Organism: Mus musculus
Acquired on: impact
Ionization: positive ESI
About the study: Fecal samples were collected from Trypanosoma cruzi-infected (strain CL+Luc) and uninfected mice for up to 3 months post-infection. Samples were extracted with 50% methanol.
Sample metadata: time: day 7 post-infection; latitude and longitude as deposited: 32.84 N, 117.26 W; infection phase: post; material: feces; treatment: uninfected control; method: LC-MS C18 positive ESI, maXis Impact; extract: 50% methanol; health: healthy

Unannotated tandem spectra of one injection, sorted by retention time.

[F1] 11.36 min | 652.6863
117.095	50
380.240	31
402.263	33
438.288	49
447.293	30
475.304	32
489.325	31
496.330	47
504.329	38
525.860	31
554.370	32
563.375	37
584.397	30
652.688	999

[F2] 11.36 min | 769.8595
117.096	61
175.137	36
409.271	35
417.267	34
438.291	34
446.287	38
447.294	36
467.310	39
504.327	45
533.350	37
621.419	37
721.162	36
737.497	34
769.861	999

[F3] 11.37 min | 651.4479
115.078	530
117.096	535
351.226	520
409.273	550
433.276	545
447.292	494
460.302	578
496.330	687
525.351	520
540.863	530
647.937	565
648.437	956
649.432	999
651.442	951

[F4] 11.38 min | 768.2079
117.096	839
175.136	999
438.290	669
446.288	669
447.293	693
475.309	872
496.334	639
504.331	596
505.335	703
563.376	753
621.418	671
721.164	759
737.504	765
765.191	757

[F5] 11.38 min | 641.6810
117.096	53
417.261	37
424.279	39
431.280	47
438.288	53
438.798	37
447.295	38
461.292	37
467.308	40
482.316	41
496.841	38
540.353	40
569.381	46
641.681	999

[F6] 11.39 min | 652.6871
117.095	34
371.242	33
373.242	33
411.253	40
438.285	35
438.791	32
467.310	38
496.323	32
525.352	45
527.340	32
563.373	35
576.389	32
621.410	32
652.689	999

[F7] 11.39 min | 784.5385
117.096	60
157.126	44
175.137	57
410.259	47
467.309	43
468.300	48
497.322	51
505.337	41
526.340	42
555.365	42
679.465	43
737.503	44
739.484	43
784.537	999

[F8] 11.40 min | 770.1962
117.096	50
417.267	55
438.288	54
446.289	66
447.295	71
467.309	48
475.309	63
504.328	67
533.351	53
562.371	49
621.422	44
679.459	56
737.506	54
770.197	999

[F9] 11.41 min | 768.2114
117.096	999
157.126	624
175.139	605
417.268	619
446.290	696
447.296	658
475.311	939
504.331	667
505.334	676
533.350	597
563.381	668
621.420	709
695.458	632
737.502	735

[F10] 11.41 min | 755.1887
99.086	39
117.096	52
424.275	55
438.290	46
453.298	54
467.314	46
482.320	53
496.332	45
505.337	40
621.422	39
706.152	49
706.490	89
706.823	51
755.188	999

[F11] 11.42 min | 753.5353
117.096	660
175.137	449
419.266	434
453.296	490
467.312	554
482.318	580
511.339	502
525.356	429
706.155	674
706.490	902
706.822	717
709.474	449
750.182	485
750.512	999

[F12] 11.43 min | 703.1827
117.096	573
380.248	556
389.252	623
409.269	877
438.290	999
447.295	853
467.310	967
496.331	779
505.336	803
525.352	626
554.373	470
563.379	698
621.419	774
679.461	947

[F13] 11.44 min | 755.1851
117.095	54
395.251	42
409.268	43
438.290	44
453.296	56
505.335	43
511.337	50
540.357	41
621.418	43
679.461	41
706.148	48
706.488	58
706.819	50
755.185	999

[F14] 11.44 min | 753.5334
117.096	622
175.138	565
395.253	457
424.275	527
453.295	553
482.316	483
505.336	506
540.359	457
679.464	560
706.152	904
706.489	999
706.820	569
737.502	548
750.512	454

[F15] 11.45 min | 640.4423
117.097	889
438.287	592
447.286	718
476.293	636
496.331	999
525.356	604
548.349	596
554.373	857
554.879	707
583.390	817
592.381	588
599.394	766
621.412	837
637.411	695

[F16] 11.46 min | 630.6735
90.981	51
158.966	81
226.953	105
389.254	36
402.254	32
431.282	47
438.289	45
453.297	45
467.309	36
467.814	36
482.307	42
525.353	34
554.369	32
630.672	999

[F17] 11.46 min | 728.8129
706.150	832
706.485	999
706.818	765
707.152	335
707.486	114
707.831	42
711.471	43
725.154	184
725.246	43
725.494	440
725.832	450
726.167	327
726.496	133
726.835	59

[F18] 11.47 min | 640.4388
117.096	740
133.090	550
175.136	662
349.184	740
447.289	860
467.309	999
496.328	608
496.833	782
525.348	569
525.862	635
554.876	689
563.362	561
583.398	565
621.413	662

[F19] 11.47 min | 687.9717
99.086	524
117.096	999
133.090	574
175.136	791
233.178	478
438.288	548
496.330	484
670.210	561
679.457	553
685.448	516
685.705	751
685.957	696
686.127	486
686.456	727

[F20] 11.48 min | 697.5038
117.096	968
175.136	707
389.251	727
409.269	910
438.291	945
447.294	872
467.310	779
496.331	802
505.334	915
525.351	748
695.229	999
695.478	853
695.723	739
695.977	703

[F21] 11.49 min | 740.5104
380.252	47
402.264	44
433.279	45
438.293	63
447.295	44
460.305	56
467.312	62
496.330	44
679.463	44
720.828	97
721.167	87
723.490	48
737.500	58
740.512	999

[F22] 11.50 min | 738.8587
117.096	542
175.137	463
433.281	406
447.295	487
460.305	404
518.345	395
621.421	405
720.826	420
721.164	567
723.490	392
735.502	799
735.840	999
736.177	889
736.505	497

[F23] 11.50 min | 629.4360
226.955	999
389.251	513
402.257	645
409.265	567
431.279	525
447.295	480
467.310	603
496.333	576
518.347	483
525.357	960
554.392	492
584.394	474
621.417	597
627.421	492

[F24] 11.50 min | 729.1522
706.154	644
706.488	835
706.824	481
707.161	237
707.492	120
707.831	45
725.170	31
725.500	659
725.836	999
726.171	813
726.503	349
726.838	155
727.167	53
727.479	65

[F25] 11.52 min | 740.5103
117.096	48
402.264	54
409.270	48
431.283	62
438.292	59
460.303	54
467.312	51
489.325	41
496.333	41
505.336	42
621.423	42
720.828	44
737.502	53
740.511	999

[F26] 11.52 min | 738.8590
117.096	999
175.138	719
438.292	655
447.293	693
460.303	724
467.309	811
489.326	893
496.335	671
525.353	650
621.418	630
735.503	784
735.836	910
736.171	617
736.497	837

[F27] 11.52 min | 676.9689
117.095	540
175.136	320
496.329	404
497.318	291
526.340	314
533.353	342
554.372	287
584.391	291
621.407	304
674.455	540
674.704	587
674.955	688
675.455	414
676.964	999

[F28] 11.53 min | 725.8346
409.274	67
438.290	88
447.294	74
467.311	103
496.332	87
505.335	81
621.421	71
679.461	77
706.152	397
706.487	487
706.823	200
707.160	112
707.486	70
725.835	999

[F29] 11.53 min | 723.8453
438.292	92
447.295	99
467.313	107
496.332	80
505.334	83
679.461	85
706.152	298
706.489	288
706.822	105
720.829	852
721.164	999
721.499	648
721.833	347
722.165	166

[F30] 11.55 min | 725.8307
117.096	56
380.245	58
409.268	96
438.287	89
447.291	74
467.308	89
496.329	78
505.332	72
679.459	72
706.150	189
706.483	221
706.819	139
707.151	58
725.830	999

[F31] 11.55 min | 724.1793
117.096	190
389.252	159
438.288	234
447.293	204
467.308	238
505.333	167
679.462	159
706.148	363
706.486	331
706.819	188
720.825	653
721.158	999
721.492	704
721.824	359

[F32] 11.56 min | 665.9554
226.954	469
380.252	203
409.266	197
438.285	214
496.333	224
505.331	205
554.370	244
583.395	281
663.438	480
663.687	577
663.941	348
664.197	204
664.442	245
665.953	999

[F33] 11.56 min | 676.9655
117.094	697
175.137	788
380.248	653
409.264	725
424.264	628
439.281	709
467.312	615
518.344	638
642.424	796
673.959	625
674.446	684
675.194	602
675.454	748
676.961	999

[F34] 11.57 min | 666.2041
117.096	243
226.953	308
395.252	158
409.268	208
417.261	148
447.287	154
467.311	186
525.348	182
554.369	218
583.386	279
663.439	172
663.693	206
663.937	238
666.203	999

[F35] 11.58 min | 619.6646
117.094	51
226.956	58
380.242	59
409.272	81
438.285	87
438.797	69
447.289	65
467.805	43
496.327	65
525.853	46
583.385	46
617.408	111
617.909	76
619.664	999

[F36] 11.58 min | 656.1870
226.952	52
366.232	55
395.253	53
439.277	59
482.311	63
511.334	63
533.348	65
598.394	54
652.681	175
652.926	78
653.186	113
653.436	64
654.423	52
656.186	999

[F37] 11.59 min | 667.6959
226.954	208
409.270	157
438.285	132
447.291	130
467.307	206
496.327	156
525.346	129
525.850	127
533.348	152
554.371	187
562.365	126
583.388	133
665.953	817
667.694	999

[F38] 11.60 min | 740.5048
117.095	43
402.259	42
409.267	40
431.279	44
438.287	51
447.291	40
460.301	50
467.310	43
489.317	43
496.328	41
518.343	40
723.484	43
737.495	52
740.504	999

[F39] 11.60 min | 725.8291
117.095	60
380.246	49
389.250	63
409.265	74
438.287	85
447.290	71
467.307	84
496.330	65
505.332	54
525.350	51
563.374	64
621.413	63
679.454	59
725.829	999

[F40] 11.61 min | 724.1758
117.095	722
389.250	599
409.267	726
438.287	999
447.290	838
467.308	947
496.329	781
505.332	638
525.349	811
563.373	739
621.414	837
679.458	807
721.156	953
721.492	710

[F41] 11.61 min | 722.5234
117.095	597
380.246	603
389.251	599
409.267	805
438.287	886
447.292	737
467.307	999
496.326	799
505.332	619
525.352	622
563.373	583
621.414	592
679.456	796
720.821	631

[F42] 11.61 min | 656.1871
89.064	53
389.248	50
395.252	54
424.275	54
453.290	57
482.310	78
504.324	52
505.326	52
511.333	51
554.370	52
652.682	138
652.940	67
653.184	65
656.186	999

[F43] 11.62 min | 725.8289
380.246	56
389.250	50
409.266	68
438.287	86
438.789	46
447.291	73
467.308	80
496.329	64
505.332	59
525.347	58
563.372	50
621.414	55
679.455	69
725.829	999

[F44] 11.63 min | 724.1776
117.095	557
175.136	501
380.247	494
389.250	654
409.266	828
438.287	869
447.292	933
467.308	999
496.327	877
505.334	719
525.348	662
563.372	734
621.414	627
679.456	831

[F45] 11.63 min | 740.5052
117.095	47
402.260	38
409.266	52
431.279	41
438.289	49
447.290	42
460.300	45
467.310	37
496.328	40
505.333	37
518.343	41
621.414	36
737.498	47
740.505	999

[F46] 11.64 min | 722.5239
380.246	542
389.251	480
409.267	669
438.287	999
447.292	691
467.307	855
467.810	469
496.328	753
505.332	600
525.351	569
554.370	474
563.373	539
621.415	598
679.457	629

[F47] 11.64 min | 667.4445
158.968	64
226.952	108
380.247	80
402.259	75
409.262	72
424.274	61
438.289	72
447.292	80
467.308	116
496.324	88
525.347	101
554.367	106
583.388	88
667.445	999

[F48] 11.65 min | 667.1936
117.095	54
226.952	81
380.242	53
409.264	55
438.286	67
467.311	60
496.329	61
505.328	51
525.348	85
525.852	55
533.349	52
554.373	51
583.392	52
667.194	999

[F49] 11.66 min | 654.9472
117.095	494
453.293	601
460.294	461
467.310	578
482.312	626
489.313	512
490.318	517
504.328	450
533.348	435
563.366	519
651.427	566
652.434	973
652.684	843
652.927	999

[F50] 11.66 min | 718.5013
117.095	828
175.136	668
380.244	659
389.251	701
409.266	767
438.288	955
447.291	999
467.308	861
505.334	819
525.347	641
563.373	713
621.417	713
679.456	857
714.972	728

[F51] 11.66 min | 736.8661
117.095	747
175.135	559
389.251	666
402.261	561
431.278	871
438.290	636
447.292	739
460.301	999
467.306	765
489.320	744
496.331	734
518.341	583
621.418	599
723.483	605

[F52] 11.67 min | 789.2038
117.096	46
175.136	36
409.268	36
417.264	39
438.290	45
467.309	31
475.307	33
504.323	33
505.332	36
533.346	34
621.410	31
725.833	34
740.508	48
789.202	999

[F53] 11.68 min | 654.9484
117.094	933
175.136	706
409.263	876
419.262	679
431.283	887
453.290	840
496.333	690
525.351	805
547.360	665
563.369	810
577.373	736
651.433	756
652.439	693
652.690	999

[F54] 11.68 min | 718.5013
117.095	844
175.136	477
380.244	656
389.252	682
409.267	823
438.288	930
447.293	999
467.308	959
496.329	774
505.333	741
563.375	699
621.414	765
679.455	816
714.973	565

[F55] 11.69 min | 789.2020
99.085	34
117.095	36
175.135	33
186.127	35
380.251	33
417.262	35
446.285	36
467.305	37
504.326	37
562.370	36
563.377	39
725.828	43
740.507	43
789.203	999

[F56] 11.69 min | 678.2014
117.096	52
380.251	55
409.266	85
438.288	103
467.307	60
496.325	55
518.337	58
525.352	68
554.365	77
583.891	62
675.442	53
675.940	50
676.444	56
678.202	999

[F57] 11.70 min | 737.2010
117.096	811
402.260	881
409.269	933
431.281	999
433.277	803
438.286	905
447.292	698
460.299	840
467.306	801
489.320	855
491.315	641
496.326	733
505.333	633
621.416	709

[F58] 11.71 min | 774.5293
117.095	43
175.136	53
424.272	41
453.293	47
467.311	48
482.313	53
496.331	54
511.333	64
725.496	117
725.829	153
726.160	111
726.501	54
737.502	44
774.529	999

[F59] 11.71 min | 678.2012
117.095	102
144.080	77
177.117	74
409.263	83
438.288	81
467.813	70
496.332	132
525.353	134
525.846	83
554.374	109
554.873	87
620.408	71
675.951	97
678.201	999

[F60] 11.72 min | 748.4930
117.095	22
725.494	799
725.829	999
726.162	609
726.498	284
726.829	128
727.166	56
727.495	22
744.497	42
744.832	188
745.175	165
745.512	151
745.839	59
746.174	41

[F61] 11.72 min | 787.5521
117.095	999
175.135	644
438.289	700
446.283	591
447.290	660
475.304	745
504.325	725
562.367	604
679.459	644
725.830	675
737.498	733
740.505	748
784.530	655
785.523	650

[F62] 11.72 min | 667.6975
226.953	237
389.250	146
409.267	205
438.285	189
447.290	196
467.309	262
467.811	142
496.327	157
525.351	171
554.369	190
554.871	134
612.409	135
665.952	747
667.694	999

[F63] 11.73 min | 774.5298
117.094	53
409.269	43
424.272	52
438.285	36
453.293	55
467.310	40
482.315	49
511.334	47
540.352	48
725.495	91
725.829	126
726.159	64
737.499	35
774.528	999

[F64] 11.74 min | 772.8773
117.095	407
157.126	371
175.134	378
226.952	437
438.289	423
453.293	400
482.316	504
540.354	464
554.372	366
725.498	724
725.829	999
726.166	820
726.497	368
767.505	400

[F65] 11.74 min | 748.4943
706.971	20
725.497	881
725.831	999
726.164	678
726.497	296
726.831	146
727.161	38
744.837	257
745.177	273
745.508	241
745.846	112
746.175	42
746.502	34

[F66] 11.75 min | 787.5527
117.095	655
157.125	637
175.135	999
388.244	706
389.248	589
417.262	729
446.290	732
475.307	811
525.352	708
562.368	576
563.371	618
621.413	651
753.495	583
785.515	754

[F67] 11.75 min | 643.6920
425.263	218
447.293	225
467.306	382
468.296	232
475.307	236
483.312	285
489.320	242
496.324	277
526.353	204
583.392	266
640.411	999
640.915	660
641.411	459
641.915	282

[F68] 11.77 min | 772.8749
117.095	762
175.136	599
226.953	536
409.264	470
419.262	590
438.286	481
467.309	524
511.333	594
569.377	481
725.497	927
725.834	999
726.166	936
737.500	462
767.509	490

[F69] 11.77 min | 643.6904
438.289	352
460.303	333
467.307	287
467.813	317
482.313	305
489.324	318
496.826	400
518.334	309
525.348	367
554.376	444
605.402	354
640.405	952
640.907	999
641.426	696

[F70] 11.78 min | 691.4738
175.136	274
226.953	217
409.267	267
453.293	217
496.327	303
504.332	265
525.346	288
612.414	257
688.703	281
688.956	523
689.206	817
689.459	999
689.706	367
691.466	681

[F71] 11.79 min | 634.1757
90.981	39
158.966	59
226.953	221
362.927	26
409.267	32
438.288	40
461.286	27
496.326	28
519.336	35
548.349	34
606.402	28
631.401	63
632.412	39
634.175	999

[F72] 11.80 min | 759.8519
117.095	53
380.247	56
402.261	44
431.281	40
433.275	43
460.298	42
489.320	48
621.415	41
679.454	41
737.500	42
740.170	81
740.505	118
740.843	54
759.852	999

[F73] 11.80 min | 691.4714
175.136	323
226.954	255
438.290	359
447.291	307
467.311	301
468.311	292
496.326	254
525.350	244
583.393	321
688.956	720
689.208	740
689.454	999
689.709	351
691.463	487

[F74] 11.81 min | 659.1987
117.095	27
496.333	46
525.353	24
644.936	77
645.174	37
645.433	37
655.936	545
656.188	999
656.438	791
656.687	467
656.940	260
657.192	111
657.443	41
659.199	362

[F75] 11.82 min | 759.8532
117.095	70
409.265	47
431.280	54
438.291	42
447.292	40
467.306	54
489.318	58
496.331	49
518.340	42
525.348	41
547.364	49
740.172	44
740.505	58
759.853	999

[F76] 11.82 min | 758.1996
117.095	664
380.245	614
389.252	722
402.257	661
431.277	635
438.284	719
447.292	807
460.302	787
467.307	612
679.458	730
737.502	999
740.508	661
754.846	976
755.181	693

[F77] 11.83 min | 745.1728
117.094	59
380.247	61
409.265	75
438.288	80
467.313	81
467.812	60
496.330	67
725.495	445
725.830	511
726.164	288
726.499	144
741.510	74
743.508	70
745.177	999

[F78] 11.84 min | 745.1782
117.095	68
409.269	69
438.289	99
447.291	61
467.309	75
496.328	59
679.453	57
725.496	326
725.830	352
726.164	190
726.498	85
737.498	70
743.505	63
745.177	999

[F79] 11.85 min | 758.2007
117.096	816
402.259	652
409.272	866
431.279	999
438.286	953
447.290	792
460.298	859
467.310	672
518.347	617
554.372	687
607.398	618
679.460	619
755.175	903
756.491	879

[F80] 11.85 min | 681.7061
133.091	55
417.263	52
424.273	58
475.302	67
504.324	50
511.334	55
548.354	50
621.412	47
678.201	115
678.447	128
678.707	117
678.960	70
679.458	69
681.706	999

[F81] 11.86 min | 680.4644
117.095	219
438.292	213
446.286	202
525.342	198
637.414	204
667.197	202
677.212	292
677.408	861
677.953	677
678.201	795
678.451	999
678.704	441
678.953	198
680.465	332

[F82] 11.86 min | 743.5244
409.267	159
438.287	180
447.292	199
467.308	190
496.331	180
679.454	165
725.495	427
725.830	434
726.163	198
737.502	161
740.171	581
740.505	999
740.838	590
741.173	231

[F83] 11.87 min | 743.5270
409.267	207
438.288	340
447.293	226
467.309	283
496.328	222
505.335	215
563.372	227
725.495	411
725.832	423
737.499	204
740.171	621
740.505	999
740.840	642
741.177	338

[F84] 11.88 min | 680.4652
117.095	219
417.267	202
467.309	208
496.323	310
677.209	302
677.409	999
677.469	381
677.700	206
677.952	409
678.203	646
678.404	421
678.451	544
678.712	198
680.456	375

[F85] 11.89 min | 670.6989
175.137	44
417.256	46
453.299	48
496.329	41
511.336	40
525.348	48
584.385	50
655.937	45
666.950	55
667.194	149
667.448	218
667.702	113
667.948	47
670.699	999

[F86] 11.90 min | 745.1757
117.094	53
389.248	48
409.267	69
438.286	87
447.291	59
467.308	82
496.329	77
525.350	66
621.417	48
679.458	55
725.496	57
725.830	81
737.500	66
745.177	999

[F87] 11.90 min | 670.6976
87.050	50
117.095	47
157.125	49
226.951	52
417.262	72
475.305	62
504.323	52
540.350	51
666.945	56
667.202	143
667.446	187
667.702	111
667.945	76
670.697	999

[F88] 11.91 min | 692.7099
380.248	73
381.238	58
409.266	90
431.283	77
438.285	78
447.285	73
467.309	88
525.348	101
526.343	59
554.376	60
555.360	61
606.393	63
612.407	105
692.710	999

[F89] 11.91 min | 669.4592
158.969	113
226.955	260
446.285	110
447.283	99
665.952	520
666.204	827
666.454	999
666.702	490
666.767	106
666.946	528
667.196	645
667.442	502
667.697	235
667.950	109

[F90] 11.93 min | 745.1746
380.244	49
409.266	62
438.287	83
447.291	62
467.306	77
467.809	46
496.326	79
505.330	55
525.349	69
563.372	51
621.412	47
679.457	54
737.494	59
745.174	999

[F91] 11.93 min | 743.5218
117.094	511
389.250	486
409.266	746
438.285	912
447.290	662
467.307	999
467.810	511
496.328	897
505.331	625
525.348	717
621.415	585
679.450	660
737.493	748
740.499	739
